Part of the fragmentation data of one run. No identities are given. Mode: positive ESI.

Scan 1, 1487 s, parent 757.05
551.584 = 459 / 572.608 = 1012 / 573.602 = 2192 / 574.651 = 831 / 695.494 = 498 / 696.576 = 5048 / 697.504 = 9999 / 698.493 = 2734

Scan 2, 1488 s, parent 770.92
587.290 = 448 / 628.541 = 426 / 710.601 = 2707 / 711.407 = 9999 / 712.406 = 3401 / 727.485 = 973 / 728.491 = 424

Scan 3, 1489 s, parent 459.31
234.981 = 3186 / 311.162 = 2668 / 327.256 = 4589 / 347.159 = 9999 / 390.196 = 3098 / 399.251 = 7265 / 400.228 = 7240 / 401.392 = 4487 / 403.342 = 5180 / 406.847 = 4721 / 414.103 = 2654 / 415.113 = 3034 / 417.498 = 6044 / 426.369 = 2512 / 428.305 = 4055 / 440.391 = 3127 / 441.457 = 7934 / 442.330 = 8158

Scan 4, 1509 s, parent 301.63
166.007 = 3271 / 170.015 = 2497 / 170.954 = 2441 / 181.006 = 2110 / 185.953 = 1765 / 191.151 = 2553 / 233.050 = 2580 / 233.989 = 2719 / 242.058 = 3154 / 243.143 = 6493 / 245.145 = 2595 / 255.292 = 9999 / 256.288 = 3110 / 257.318 = 2934 / 258.223 = 2856 / 266.034 = 2179 / 270.257 = 2004 / 283.122 = 2939

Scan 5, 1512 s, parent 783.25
577.602 = 350 / 598.988 = 569 / 599.610 = 2074 / 600.572 = 1230 / 722.840 = 760 / 723.521 = 9999 / 724.531 = 3374

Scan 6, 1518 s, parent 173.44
58.070 = 731 / 69.094 = 543 / 72.086 = 484 / 84.934 = 1231 / 109.067 = 317 / 111.915 = 675 / 113.005 = 826 / 115.064 = 1032 / 127.075 = 675 / 128.057 = 487 / 129.102 = 1208 / 130.078 = 958 / 142.932 = 841 / 143.924 = 1350 / 155.006 = 1675 / 156.136 = 9999 / 157.088 = 1957

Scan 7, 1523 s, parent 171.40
69.021 = 1467 / 87.954 = 482 / 109.005 = 369 / 110.042 = 1016 / 110.977 = 1802 / 112.145 = 1431 / 113.066 = 533 / 124.067 = 341 / 125.113 = 573 / 126.063 = 454 / 127.026 = 649 / 139.065 = 1359 / 143.866 = 489 / 152.144 = 605 / 153.068 = 8940 / 154.006 = 9999

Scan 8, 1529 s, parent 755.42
549.509 = 338 / 571.539 = 2524 / 572.554 = 1028 / 695.477 = 9999 / 696.446 = 3435 / 697.503 = 601

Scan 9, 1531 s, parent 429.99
163.032 = 1411 / 165.200 = 2433 / 180.833 = 1439 / 301.356 = 1957 / 311.259 = 3015 / 340.323 = 1643 / 354.273 = 1803 / 361.247 = 1471 / 369.352 = 2259 / 370.155 = 1559 / 371.054 = 2785 / 383.225 = 2983 / 385.064 = 3610 / 386.129 = 1615 / 387.353 = 9999 / 388.414 = 2099 / 397.135 = 7255 / 411.148 = 2364

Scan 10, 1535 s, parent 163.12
60.023 = 9477 / 61.027 = 426 / 85.004 = 846 / 102.070 = 3298 / 103.081 = 9999 / 103.981 = 496 / 119.967 = 597 / 120.909 = 731

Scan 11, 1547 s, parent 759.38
553.650 = 336 / 574.750 = 485 / 575.662 = 1463 / 698.801 = 2252 / 699.556 = 9999

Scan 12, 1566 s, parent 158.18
72.091 = 883 / 84.112 = 354 / 89.096 = 9999 / 90.980 = 3215 / 113.067 = 551 / 114.077 = 801 / 115.113 = 623 / 124.947 = 456 / 141.136 = 1393

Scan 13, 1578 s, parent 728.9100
523.613 = 557 / 545.562 = 2258 / 546.616 = 1180 / 667.979 = 854 / 668.820 = 1941 / 669.505 = 9999 / 670.564 = 4375

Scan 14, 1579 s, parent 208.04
90.976 = 1097 / 122.924 = 9999 / 125.016 = 1047 / 136.973 = 2334 / 139.937 = 1511 / 147.004 = 7211 / 148.018 = 5463 / 149.042 = 2624 / 150.091 = 2688 / 151.021 = 1339 / 163.048 = 6576 / 166.019 = 3471 / 175.066 = 4951 / 176.149 = 1783 / 177.193 = 2737 / 178.992 = 1272 / 189.029 = 4406 / 190.031 = 7802

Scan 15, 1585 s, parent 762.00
478.561 = 2010 / 479.354 = 1376 / 576.016 = 871 / 621.596 = 2822 / 639.772 = 793 / 663.086 = 1567 / 669.888 = 868 / 683.628 = 1180 / 684.372 = 1022 / 700.455 = 822 / 701.467 = 3632 / 702.543 = 1533 / 703.445 = 2466 / 717.490 = 1048 / 718.675 = 1218 / 719.424 = 9999 / 729.534 = 2859 / 730.723 = 1138

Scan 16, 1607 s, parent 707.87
451.420 = 628 / 522.488 = 510 / 523.617 = 1006 / 561.348 = 1075 / 606.686 = 844 / 616.969 = 639 / 646.432 = 1599 / 647.574 = 9999 / 648.417 = 1634 / 649.658 = 2394 / 661.647 = 650 / 664.652 = 626 / 669.741 = 629 / 672.435 = 2131 / 673.344 = 696 / 674.503 = 2163 / 675.686 = 3137 / 689.415 = 759

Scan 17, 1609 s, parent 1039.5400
504.654 = 5444 / 507.200 = 5307 / 527.195 = 3835 / 563.723 = 4587 / 614.286 = 5244 / 617.553 = 4331 / 717.955 = 4245 / 756.590 = 5610 / 765.292 = 6445 / 782.514 = 9867 / 784.434 = 9999 / 785.440 = 4082 / 812.591 = 4614 / 826.159 = 5058 / 858.760 = 7162 / 870.812 = 4462 / 979.712 = 6118 / 1020.486 = 5278

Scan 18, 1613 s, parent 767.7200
563.574 = 478 / 584.948 = 349 / 585.699 = 902 / 625.558 = 2510 / 626.608 = 624 / 638.520 = 308 / 707.485 = 5361 / 708.938 = 4658 / 709.590 = 9999 / 723.462 = 3154 / 724.445 = 1001 / 725.467 = 1299

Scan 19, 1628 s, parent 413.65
171.077 = 979 / 189.093 = 1143 / 301.105 = 9999 / 302.151 = 1684

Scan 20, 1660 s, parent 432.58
221.248 = 2651 / 296.274 = 4011 / 312.372 = 3444 / 319.838 = 2712 / 327.164 = 2055 / 343.290 = 4101 / 356.076 = 2073 / 373.360 = 9999 / 374.351 = 2037 / 375.424 = 1947 / 385.396 = 6811 / 387.275 = 8695 / 389.354 = 2673 / 399.262 = 5805 / 400.193 = 2549 / 401.340 = 9130 / 403.059 = 7714 / 418.241 = 8056

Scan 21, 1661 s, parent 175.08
60.015 = 1819 / 71.992 = 959 / 97.137 = 336 / 104.988 = 720 / 116.117 = 2081 / 130.108 = 2741 / 132.146 = 2442 / 134.099 = 1385 / 146.977 = 825 / 156.190 = 9999 / 157.182 = 6484 / 158.129 = 4087

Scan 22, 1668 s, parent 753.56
549.630 = 436 / 569.540 = 447 / 570.911 = 506 / 571.648 = 3525 / 693.387 = 1753 / 694.583 = 1091 / 695.526 = 9999

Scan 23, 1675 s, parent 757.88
551.601 = 364 / 573.484 = 1786 / 574.550 = 699 / 697.496 = 9999 / 698.499 = 3056 / 699.500 = 598

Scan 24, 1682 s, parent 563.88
281.313 = 9066 / 292.236 = 2690 / 333.242 = 2624 / 335.234 = 4614 / 417.417 = 3215 / 427.997 = 3369 / 431.435 = 4228 / 488.789 = 3012 / 503.437 = 9999 / 504.397 = 6528 / 505.482 = 6088 / 507.518 = 2717 / 518.722 = 3012 / 528.389 = 2673 / 531.685 = 8847 / 544.522 = 2934 / 545.387 = 7831 / 546.379 = 4719

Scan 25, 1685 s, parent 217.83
81.028 = 3601 / 85.041 = 8730 / 102.033 = 1728 / 106.004 = 940 / 128.921 = 871 / 133.974 = 896 / 136.122 = 878 / 146.144 = 2832 / 150.023 = 1891 / 151.055 = 1037 / 156.847 = 3984 / 159.105 = 9999 / 160.191 = 984 / 172.866 = 5952 / 185.075 = 1549 / 185.971 = 908 / 190.036 = 1914 / 200.244 = 7172

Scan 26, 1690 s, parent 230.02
83.048 = 1041 / 124.975 = 2763 / 127.006 = 3669 / 141.013 = 1961 / 142.127 = 2162 / 155.076 = 1213 / 163.179 = 2405 / 169.194 = 1047 / 170.101 = 2920 / 183.133 = 1199 / 185.051 = 2827 / 197.021 = 5566 / 198.161 = 3994 / 201.223 = 1512 / 202.249 = 1669 / 211.063 = 2822 / 212.191 = 9999 / 216.248 = 1022

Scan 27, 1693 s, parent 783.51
577.544 = 327 / 599.582 = 2597 / 600.564 = 1070 / 723.491 = 9999 / 724.489 = 3330

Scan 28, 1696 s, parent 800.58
616.375 = 634 / 739.871 = 3545 / 740.531 = 9999 / 741.418 = 5224 / 742.480 = 384 / 757.502 = 324

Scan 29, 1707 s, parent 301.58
104.021 = 1802 / 125.133 = 1540 / 141.086 = 3020 / 154.112 = 1557 / 166.029 = 3181 / 168.958 = 1754 / 171.037 = 1853 / 174.899 = 1883 / 197.086 = 2685 / 227.070 = 1603 / 232.986 = 9999 / 234.041 = 2512 / 241.230 = 4563 / 243.001 = 2447 / 244.080 = 3369 / 245.104 = 9296 / 257.084 = 1977 / 259.144 = 4292

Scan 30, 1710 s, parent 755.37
571.519 = 2390 / 572.581 = 931 / 695.441 = 9999 / 696.458 = 2727

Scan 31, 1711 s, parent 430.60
187.174 = 1368 / 251.152 = 1933 / 297.130 = 1456 / 311.295 = 9999 / 317.015 = 2348 / 319.257 = 2025 / 325.330 = 1412 / 345.854 = 1265 / 354.297 = 4433 / 363.017 = 1670 / 370.408 = 1310 / 371.255 = 4248 / 385.656 = 4528 / 387.348 = 7997 / 393.470 = 1150 / 397.122 = 1683 / 399.168 = 2333 / 409.463 = 1153

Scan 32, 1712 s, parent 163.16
60.065 = 9872 / 85.049 = 801 / 102.081 = 3340 / 102.990 = 9999 / 103.956 = 470 / 119.956 = 467 / 120.999 = 543

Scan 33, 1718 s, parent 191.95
114.031 = 541 / 122.905 = 9999 / 123.999 = 601 / 125.033 = 457 / 173.138 = 1014 / 173.984 = 2280 / 174.998 = 1113

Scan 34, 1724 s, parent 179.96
69.102 = 409 / 101.001 = 3796 / 109.034 = 651 / 112.936 = 2087 / 121.065 = 982 / 123.046 = 8734 / 132.976 = 1012 / 136.046 = 9999 / 136.973 = 2368 / 138.148 = 773 / 147.060 = 803 / 148.139 = 492 / 151.133 = 519 / 156.160 = 460 / 160.912 = 1217 / 161.977 = 3637 / 163.073 = 1459 / 164.181 = 487

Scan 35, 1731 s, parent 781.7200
577.644 = 508 / 597.593 = 1045 / 598.791 = 677 / 599.564 = 3818 / 721.489 = 3457 / 722.709 = 2118 / 723.495 = 9999

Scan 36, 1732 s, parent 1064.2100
504.343 = 3830 / 695.715 = 5146 / 756.365 = 5644 / 757.593 = 8583 / 782.582 = 4470 / 784.082 = 9999 / 784.907 = 5107 / 799.594 = 6718 / 800.518 = 4680 / 836.871 = 5834 / 880.942 = 6279 / 946.450 = 4377 / 1004.688 = 6547 / 1005.756 = 9086 / 1006.597 = 4414 / 1044.928 = 5341 / 1045.987 = 6728 / 1049.510 = 4606

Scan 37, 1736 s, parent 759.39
574.430 = 353 / 575.585 = 1203 / 698.539 = 1723 / 699.458 = 9999

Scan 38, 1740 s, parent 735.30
413.270 = 1568 / 451.148 = 1232 / 454.467 = 964 / 478.239 = 3164 / 479.354 = 1081 / 481.483 = 1098 / 496.606 = 995 / 601.642 = 1061 / 648.299 = 1150 / 674.831 = 2827 / 675.542 = 8998 / 677.892 = 915 / 691.534 = 1182 / 700.380 = 2353 / 702.549 = 9999 / 703.642 = 6542 / 716.331 = 2780 / 717.158 = 1208

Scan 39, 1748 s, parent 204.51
85.000 = 3081 / 90.962 = 358 / 111.986 = 1139 / 119.002 = 354 / 129.048 = 8940 / 130.161 = 9999 / 131.129 = 337 / 145.172 = 2607 / 187.188 = 372 / 188.154 = 521

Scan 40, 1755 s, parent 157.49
74.101 = 348 / 79.087 = 812 / 85.057 = 1916 / 96.916 = 474 / 109.968 = 1181 / 111.989 = 9999 / 112.963 = 2524 / 114.099 = 3122 / 124.955 = 1498 / 138.988 = 737

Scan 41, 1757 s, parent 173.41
62.968 = 1074 / 82.963 = 519 / 85.069 = 848 / 100.016 = 471 / 104.991 = 691 / 109.043 = 419 / 112.941 = 1034 / 114.874 = 390 / 127.896 = 310 / 128.923 = 561 / 130.120 = 1355 / 131.043 = 703 / 141.068 = 871 / 143.067 = 2160 / 155.028 = 2966 / 156.068 = 9999 / 157.110 = 2027

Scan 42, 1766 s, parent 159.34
82.935 = 729 / 91.046 = 4379 / 101.045 = 9999 / 116.101 = 345

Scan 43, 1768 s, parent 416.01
189.122 = 633 / 190.094 = 687 / 235.088 = 882 / 301.334 = 926 / 302.221 = 5742 / 303.145 = 9999 / 347.202 = 640 / 353.214 = 632 / 355.352 = 423 / 369.130 = 802 / 371.328 = 2917 / 372.322 = 1424 / 373.446 = 887 / 383.279 = 1222 / 385.327 = 493 / 387.247 = 452 / 397.390 = 1189 / 398.658 = 964

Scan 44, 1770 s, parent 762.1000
496.496 = 796 / 504.433 = 928 / 505.316 = 1579 / 506.477 = 774 / 551.289 = 714 / 620.826 = 1503 / 621.647 = 3955 / 684.365 = 708 / 700.445 = 990 / 701.474 = 4555 / 702.392 = 1135 / 703.323 = 4096 / 717.347 = 1212 / 718.826 = 2447 / 719.587 = 9999 / 728.742 = 703 / 729.635 = 2790 / 730.583 = 1395

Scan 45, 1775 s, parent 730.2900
524.394 = 429 / 545.597 = 351 / 546.461 = 1489 / 669.754 = 1400 / 670.425 = 9999 / 671.523 = 1095

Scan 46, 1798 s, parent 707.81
323.350 = 2311 / 477.504 = 2663 / 562.340 = 2093 / 571.607 = 4253 / 619.464 = 2041 / 632.673 = 2512 / 640.122 = 1863 / 646.869 = 3076 / 647.600 = 9999 / 658.634 = 2095 / 661.606 = 8993 / 662.621 = 2685 / 663.755 = 2261 / 672.567 = 3706 / 674.433 = 6235 / 675.527 = 5190 / 688.842 = 2076 / 690.544 = 2123

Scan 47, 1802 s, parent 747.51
386.334 = 757 / 463.397 = 860 / 481.227 = 487 / 563.258 = 300 / 605.486 = 1131 / 623.713 = 509 / 669.456 = 436 / 686.661 = 1295 / 687.430 = 9398 / 688.491 = 595 / 703.455 = 9999 / 704.539 = 1244 / 714.385 = 600 / 715.617 = 787

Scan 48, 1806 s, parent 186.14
83.982 = 571 / 87.062 = 505 / 124.979 = 4904 / 126.049 = 6166 / 127.128 = 1208 / 141.114 = 324 / 143.189 = 350 / 153.025 = 2193 / 154.049 = 448 / 155.183 = 377 / 157.049 = 577 / 167.017 = 4675 / 168.018 = 9999 / 169.107 = 1199

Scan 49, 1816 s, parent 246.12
85.019 = 6825 / 108.898 = 1213 / 126.956 = 2182 / 129.089 = 3823 / 141.027 = 6645 / 171.150 = 4602 / 176.869 = 5683 / 178.985 = 1389 / 186.037 = 1599 / 187.019 = 9999 / 188.118 = 1786 / 201.103 = 2529 / 203.123 = 1431 / 213.100 = 1769 / 215.182 = 3960 / 227.154 = 3518 / 228.224 = 4763 / 229.099 = 2922

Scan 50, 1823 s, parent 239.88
110.975 = 984 / 135.017 = 1451 / 151.152 = 637 / 153.037 = 6225 / 163.171 = 964 / 165.095 = 615 / 167.130 = 1594 / 171.088 = 834 / 179.087 = 805 / 179.924 = 609 / 181.051 = 2580 / 193.131 = 1332 / 195.151 = 9999 / 196.203 = 1474 / 207.006 = 7250 / 208.054 = 721 / 221.055 = 3874 / 222.006 = 1345

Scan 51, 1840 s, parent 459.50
316.289 = 1669 / 317.679 = 1909 / 322.326 = 1687 / 341.252 = 2663 / 343.225 = 2218 / 361.109 = 1659 / 362.828 = 1943 / 384.084 = 1548 / 390.877 = 2342 / 399.311 = 9999 / 413.134 = 1649 / 414.326 = 3142 / 415.334 = 2383 / 417.435 = 2702 / 426.309 = 3491 / 427.406 = 2934 / 440.487 = 3674 / 441.273 = 3830

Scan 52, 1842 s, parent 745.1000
561.175 = 490 / 603.591 = 439 / 683.908 = 595 / 684.723 = 1748 / 685.417 = 9999 / 686.407 = 2693

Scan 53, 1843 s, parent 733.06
475.575 = 1361 / 478.362 = 700 / 549.479 = 1535 / 550.474 = 810 / 601.606 = 630 / 655.501 = 593 / 663.420 = 1774 / 664.370 = 1180 / 671.732 = 1633 / 672.474 = 7455 / 673.447 = 9999 / 674.400 = 2031 / 698.489 = 1142 / 699.542 = 3008 / 700.542 = 2134 / 701.574 = 4023 / 713.675 = 1240 / 715.522 = 986

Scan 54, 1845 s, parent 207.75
122.938 = 8754 / 135.063 = 1023 / 137.034 = 3298 / 140.053 = 5034 / 147.042 = 7646 / 147.966 = 6044 / 149.036 = 2727 / 150.100 = 2771 / 160.992 = 1146 / 163.187 = 7031 / 166.114 = 2778 / 175.106 = 8432 / 175.977 = 1853 / 179.204 = 858 / 180.038 = 1115 / 189.120 = 3293 / 190.059 = 9999 / 191.157 = 2246

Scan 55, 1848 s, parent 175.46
60.024 = 5195 / 70.099 = 974 / 93.096 = 627 / 111.027 = 375 / 114.106 = 405 / 114.954 = 472 / 116.108 = 5146 / 117.013 = 1002 / 128.914 = 1836 / 130.009 = 4541 / 131.081 = 2934 / 132.029 = 2693 / 133.019 = 1217 / 133.920 = 3071 / 147.050 = 4604 / 157.061 = 9999 / 158.110 = 8319 / 159.192 = 953

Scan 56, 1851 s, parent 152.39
69.075 = 2356 / 85.018 = 321 / 108.067 = 302 / 111.019 = 641 / 121.121 = 301 / 133.975 = 768 / 135.127 = 9999 / 138.176 = 378

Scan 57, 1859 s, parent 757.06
551.602 = 494 / 572.857 = 1046 / 573.574 = 1571 / 574.599 = 700 / 695.735 = 551 / 696.495 = 2893 / 697.451 = 9999 / 698.485 = 2971

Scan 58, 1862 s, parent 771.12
587.347 = 474 / 709.782 = 377 / 710.850 = 4082 / 711.514 = 9999 / 712.422 = 3005 / 727.518 = 601

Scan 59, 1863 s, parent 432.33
312.347 = 4130 / 313.236 = 2225 / 319.195 = 1752 / 331.209 = 1763 / 355.334 = 1972 / 371.220 = 8300 / 373.187 = 5419 / 385.143 = 5229 / 387.340 = 9999 / 389.322 = 2315 / 399.372 = 7236 / 400.460 = 1764 / 401.260 = 4606 / 403.227 = 2973 / 413.330 = 3208 / 414.279 = 1822 / 415.108 = 2386 / 418.279 = 3410

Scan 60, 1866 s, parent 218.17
82.985 = 1117 / 85.033 = 6337 / 90.980 = 1173 / 141.162 = 912 / 143.123 = 856 / 145.053 = 4968 / 150.085 = 3047 / 151.012 = 8578 / 159.124 = 3593 / 160.074 = 679 / 161.064 = 620 / 172.896 = 9999 / 185.189 = 992 / 186.039 = 940 / 190.909 = 2407 / 199.156 = 1874 / 200.128 = 6118 / 201.232 = 3620

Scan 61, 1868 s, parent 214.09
82.968 = 1220 / 85.020 = 1821 / 112.103 = 1202 / 127.118 = 1726 / 136.111 = 4567 / 139.053 = 1384 / 152.970 = 2805 / 154.074 = 740 / 155.037 = 1604 / 163.188 = 1398 / 168.969 = 3210 / 169.909 = 729 / 181.066 = 9999 / 182.201 = 1017 / 183.125 = 3425 / 195.166 = 6171 / 196.163 = 3418 / 197.116 = 1647

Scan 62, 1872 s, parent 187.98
100.129 = 861 / 110.967 = 732 / 114.059 = 547 / 120.051 = 345 / 124.022 = 2588 / 131.084 = 965 / 143.034 = 682 / 144.091 = 435 / 155.101 = 1290 / 156.099 = 345 / 156.841 = 469 / 169.064 = 1020 / 170.065 = 1369 / 171.205 = 9999

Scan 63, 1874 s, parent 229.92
70.021 = 950 / 111.055 = 1444 / 124.998 = 9999 / 142.032 = 729 / 143.187 = 712 / 155.102 = 1409 / 159.062 = 844 / 161.114 = 1179 / 169.155 = 1396 / 170.025 = 1400 / 171.127 = 839 / 185.068 = 1316 / 197.188 = 2013 / 198.155 = 878 / 199.014 = 810 / 211.198 = 1900 / 212.185 = 3164 / 215.128 = 698

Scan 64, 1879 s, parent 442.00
170.936 = 381 / 315.233 = 2922 / 399.213 = 9999 / 413.335 = 1490 / 415.427 = 517

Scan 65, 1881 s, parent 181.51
103.068 = 875 / 108.994 = 373 / 112.891 = 2646 / 121.073 = 359 / 123.060 = 9999 / 124.126 = 471 / 136.083 = 476 / 138.054 = 672 / 149.053 = 547 / 163.113 = 1905 / 164.150 = 779 / 165.158 = 2229

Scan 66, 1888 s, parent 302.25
141.050 = 1742 / 166.085 = 4348 / 170.054 = 1987 / 186.143 = 1671 / 191.089 = 1625 / 197.071 = 2381 / 233.196 = 4606 / 233.924 = 2293 / 240.284 = 9740 / 243.037 = 2500 / 245.101 = 6669 / 255.292 = 8022 / 256.184 = 2110 / 257.122 = 2839 / 269.165 = 2077 / 269.936 = 1231 / 273.138 = 3176 / 284.312 = 9999

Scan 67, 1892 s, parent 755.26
549.609 = 339 / 571.541 = 3103 / 572.583 = 1204 / 695.453 = 9999 / 696.458 = 3305

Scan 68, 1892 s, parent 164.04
60.009 = 2090 / 61.067 = 1993 / 102.022 = 655 / 102.974 = 2766 / 104.015 = 2063 / 104.997 = 731 / 119.963 = 3569 / 121.029 = 9999

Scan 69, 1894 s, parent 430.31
165.166 = 3764 / 233.010 = 4016 / 241.220 = 3296 / 317.265 = 8393 / 361.229 = 3830 / 362.422 = 9994 / 367.278 = 4121 / 369.385 = 4909 / 371.428 = 9076 / 383.267 = 3703 / 384.159 = 9999 / 385.203 = 9569 / 386.320 = 3457 / 387.298 = 9115 / 388.400 = 3195 / 400.015 = 3652 / 411.183 = 4087 / 412.336 = 3625

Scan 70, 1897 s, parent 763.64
441.464 = 359 / 479.379 = 731 / 480.352 = 786 / 506.411 = 765 / 507.420 = 357 / 579.402 = 319 / 621.476 = 5571 / 622.525 = 400 / 639.643 = 381 / 675.572 = 448 / 703.371 = 2541 / 719.410 = 9999 / 720.564 = 383 / 721.613 = 671 / 730.650 = 1725 / 731.672 = 1028 / 744.604 = 305 / 745.701 = 403

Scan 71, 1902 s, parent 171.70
69.075 = 1129 / 71.084 = 592 / 82.872 = 1123 / 89.060 = 1134 / 103.092 = 572 / 103.957 = 344 / 110.092 = 5107 / 111.039 = 4323 / 112.130 = 1457 / 113.018 = 528 / 136.050 = 303 / 139.162 = 2641 / 143.175 = 442 / 152.130 = 629 / 153.041 = 9999 / 154.073 = 9745 / 161.863 = 1019

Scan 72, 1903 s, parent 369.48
241.281 = 799 / 300.916 = 423 / 302.134 = 346 / 311.136 = 435 / 324.368 = 9999 / 325.389 = 2961 / 337.296 = 1555 / 351.268 = 388 / 352.328 = 431

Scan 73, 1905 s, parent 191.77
122.887 = 9999 / 123.911 = 304 / 130.083 = 319 / 134.142 = 381 / 150.091 = 543 / 173.042 = 2541 / 174.053 = 5244 / 175.018 = 1769

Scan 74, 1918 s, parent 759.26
574.648 = 675 / 575.644 = 942 / 698.478 = 1805 / 699.478 = 9999 / 700.526 = 1061 / 727.714 = 345

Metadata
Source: Mus musculus
MS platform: LTQ FT
Preparation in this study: Tissue sections analysed by nanospray desorption electrospray ionization (nanoDESI) on LTQ FT with data-dependent acquisition; various spray solvents (methanol, acetonitrile, acetone, ethyl acetate) and m/z ranges.
This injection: time: embryonic day 12.5; material: motor pool tissue section
Title: mouse embryo tissue section nanoDESI data dependent collection
